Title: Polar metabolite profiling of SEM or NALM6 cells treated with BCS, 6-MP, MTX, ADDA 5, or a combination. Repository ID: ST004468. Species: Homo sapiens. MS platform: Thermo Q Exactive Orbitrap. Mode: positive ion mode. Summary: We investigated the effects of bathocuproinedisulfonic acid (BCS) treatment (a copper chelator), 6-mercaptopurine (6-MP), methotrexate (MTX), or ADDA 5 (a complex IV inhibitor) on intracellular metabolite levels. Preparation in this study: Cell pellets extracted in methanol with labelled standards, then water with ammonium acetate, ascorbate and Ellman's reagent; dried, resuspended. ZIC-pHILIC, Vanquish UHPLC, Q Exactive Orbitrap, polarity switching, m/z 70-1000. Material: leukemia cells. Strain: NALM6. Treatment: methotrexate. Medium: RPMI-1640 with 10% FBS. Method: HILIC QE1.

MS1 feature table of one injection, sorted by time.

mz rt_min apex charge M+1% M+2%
141.018 9.46 1.7e5 - - -
305.050 9.46 1.6e5 - - -
361.086 9.46 1.3e5 - - -
426.123 9.46 1.3e5 - - -
326.107 9.46 1.2e5 - - -
226.055 9.46 1.2e5 - - -
182.044 9.46 1.1e5 - - -
531.156 9.46 1.1e5 - - -
179.081 9.46 1.1e5 - - -
284.097 9.46 1.0e5 - - -
113.034 9.46 9.5e4 - - -
190.049 9.49 1.3e5 - - -
152.070 9.49 1.0e5 - - -
124.082 9.51 8.8e5 - - -
231.011 9.51 5.8e5 - - -
124.096 9.51 2.1e5 - - -
338.071 9.51 1.8e5 - - -
444.078 9.51 1.8e5 - - -
355.097 9.51 1.8e5 - - -
171.040 9.51 1.4e5 - - -
151.086 9.51 1.1e5 - - -
138.091 9.51 1.0e5 - - -
445.977 9.51 9.7e4 - - -
381.113 9.51 9.5e4 - - -
222.097 9.51 7.8e4 - - -
147.091 9.51 7.6e4 - - -
209.055 9.51 7.6e4 - - -
396.113 9.54 6.7e4 - - -
247.087 9.57 1.2e5 - - -
338.156 9.57 1.2e5 - - -
288.071 9.59 4.0e5 - - -
244.045 9.59 3.2e5 - - -
197.092 9.59 3.2e5 - - -
209.003 9.59 1.9e5 - - -
234.108 9.59 1.8e5 - - -
519.259 9.59 1.7e5 - - -
359.069 9.59 1.5e5 - - -
123.079 9.59 1.4e5 - - -
607.100 9.59 1.1e5 - - -
120.102 9.59 1.1e5 - - -
340.106 9.59 9.9e4 - - -
385.087 9.59 9.4e4 - - -
112.075 9.59 9.3e4 - - -
72.081 9.59 9.3e4 - - -
324.058 9.59 8.7e4 - - -
452.245 9.59 8.5e4 - - -
380.118 9.59 8.2e4 - - -
316.065 9.59 8.1e4 - - -
492.007 9.59 7.3e4 - - -
124.124 9.62 2.1e5 - - -
90.091 9.62 1.0e5 - - -
151.050 9.62 6.4e4 - - -
345.056 9.65 1.3e5 - - -
378.169 9.65 1.2e5 - - -
521.196 9.65 8.9e4 - - -
201.050 9.65 7.5e4 - - -
139.123 9.68 8.9e5 - - -
83.060 9.68 8.1e5 - - -
113.107 9.68 6.5e5 - - -
335.073 9.68 4.5e5 - - -
518.256 9.68 4.1e5 - - -
435.219 9.68 3.2e5 - - -
371.129 9.68 2.8e5 - - -
721.506 9.68 2.6e5 - - -
444.379 9.68 2.2e5 - - -
461.358 9.68 2.1e5 - - -
386.162 9.68 1.9e5 - - -
167.154 9.68 1.7e5 - - -
210.196 9.68 1.6e5 - - -
194.117 9.68 1.4e5 - - -
157.133 9.68 1.3e5 - - -
251.185 9.68 1.3e5 - - -
428.384 9.68 1.2e5 - - -
410.373 9.68 1.2e5 - - -
548.227 9.68 1.1e5 - - -
282.132 9.68 1.1e5 - - -
503.229 9.68 1.1e5 - - -
169.097 9.68 1.0e5 - - -
115.086 9.68 9.6e4 - - -
212.212 9.68 8.9e4 - - -
452.102 9.68 8.9e4 - - -
357.055 9.68 8.8e4 - - -
154.097 9.68 8.5e4 - - -
176.139 9.68 8.2e4 - - -
170.117 9.68 7.8e4 - - -
481.129 9.68 7.7e4 - - -
189.196 9.68 7.0e4 - - -
189.050 9.68 6.1e4 - - -
507.259 9.68 6.1e4 - - -
221.055 9.68 5.9e4 - - -
339.103 9.70 6.0e5 - - -
438.220 9.70 2.5e5 - - -
182.165 9.70 1.6e5 - - -
370.167 9.70 1.5e5 - - -
280.066 9.70 1.5e5 - - -
332.108 9.70 1.4e5 - - -
537.190 9.70 1.2e5 - - -
258.071 9.70 9.5e4 - - -
239.148 9.70 9.2e4 - - -
228.232 9.70 8.2e4 - - -
139.086 9.70 7.3e4 - - -
348.092 9.70 7.0e4 - - -
309.226 9.70 6.9e4 - - -
172.133 9.70 6.6e4 - - -
255.100 9.70 5.7e4 - - -
248.087 9.70 5.5e4 - - -
295.077 9.73 1.7e5 - - -
172.024 9.73 1.5e5 - - -
229.081 9.73 8.5e4 - - -
196.006 9.73 6.4e4 - - -
170.081 9.73 6.3e4 - - -
202.108 9.76 8.6e4 - - -
237.163 9.76 8.1e4 - - -
181.990 9.81 7.0e4 - - -
234.076 9.81 5.3e4 - - -
305.141 9.81 4.8e4 - - -
364.098 9.84 2.4e5 - - -
178.122 9.84 1.8e5 - - -
722.508 9.84 1.5e5 - - -
206.113 9.84 1.5e5 - - -
250.055 9.84 9.9e4 - - -
436.222 9.84 8.9e4 - - -
351.045 9.84 7.3e4 - - -
271.093 9.84 6.7e4 - - -
151.096 9.84 5.9e4 - - -
426.123 9.84 5.8e4 - - -
302.098 9.84 5.7e4 - - -
135.055 9.84 5.3e4 - - -
489.084 9.86 8.7e5 1 21 -
597.999 9.86 7.8e5 1 24 -
484.129 9.86 4.8e5 1 14 -
329.061 9.86 3.6e5 - - -
230.027 9.86 2.3e5 - - -
385.027 9.86 2.0e5 - - -
346.087 9.86 1.9e5 - - -
467.101 9.86 1.8e5 - - -
228.050 9.86 1.6e5 - - -
390.102 9.86 1.3e5 - - -
394.097 9.86 1.3e5 - - -
430.108 9.86 1.2e5 - - -
132.076 9.86 1.0e5 - - -
307.077 9.86 9.8e4 - - -
159.149 9.86 9.3e4 - - -
788.613 9.86 9.2e4 - - -
230.113 9.86 8.3e4 - - -
435.123 9.86 8.0e4 - - -
374.362 9.86 7.5e4 - - -
279.082 9.86 7.5e4 - - -
186.039 9.86 7.4e4 - - -
330.336 9.86 7.3e4 - - -
147.091 9.86 7.0e4 - - -
188.175 9.86 6.7e4 - - -
112.095 9.86 6.4e4 - - -
188.128 9.86 5.1e4 - - -
150.997 9.92 7.0e4 - - -
380.118 9.92 6.9e4 - - -
289.066 9.95 1.1e5 - - -
152.047 9.95 7.2e4 - - -
362.069 9.97 3.0e5 - - -
360.054 9.97 9.1e4 - - -
537.191 9.97 8.7e4 - - -
393.102 9.97 8.4e4 - - -
323.080 9.97 7.9e4 - - -
309.226 9.97 7.4e4 - - -
131.085 9.97 7.3e4 - - -
663.452 9.97 6.7e4 - - -
462.361 9.97 5.7e4 - - -
445.382 9.97 5.4e4 - - -
260.185 9.97 4.6e4 - - -
363.103 10.00 6.7e4 - - -
124.080 10.03 3.8e5 - - -
124.096 10.03 2.3e5 - - -
252.992 10.03 2.3e5 - - -
377.082 10.03 1.7e5 - - -
338.090 10.03 7.1e4 - - -
132.102 10.03 6.5e4 - - -
194.044 10.03 5.8e4 - - -
342.043 10.05 8.1e4 - - -
348.092 10.05 6.1e4 - - -
482.995 10.05 6.1e4 - - -
313.066 10.11 7.5e5 1 21 -
304.066 10.11 6.9e5 1 9 -
391.097 10.11 6.4e5 1 16 -
349.087 10.11 5.4e5 - - -
389.080 10.11 4.4e5 - - -
229.045 10.11 2.0e5 - - -
318.092 10.11 1.9e5 - - -
376.098 10.11 1.6e5 - - -
447.018 10.11 1.2e5 - - -
174.127 10.11 1.2e5 - - -
342.092 10.11 1.2e5 - - -
406.097 10.11 1.0e5 - - -
176.055 10.11 9.0e4 - - -
243.061 10.11 8.8e4 - - -
227.066 10.11 7.8e4 - - -
222.060 10.11 7.6e4 - - -
409.108 10.11 7.4e4 - - -
346.124 10.11 7.4e4 - - -
403.098 10.11 7.2e4 - - -
161.055 10.11 6.8e4 - - -
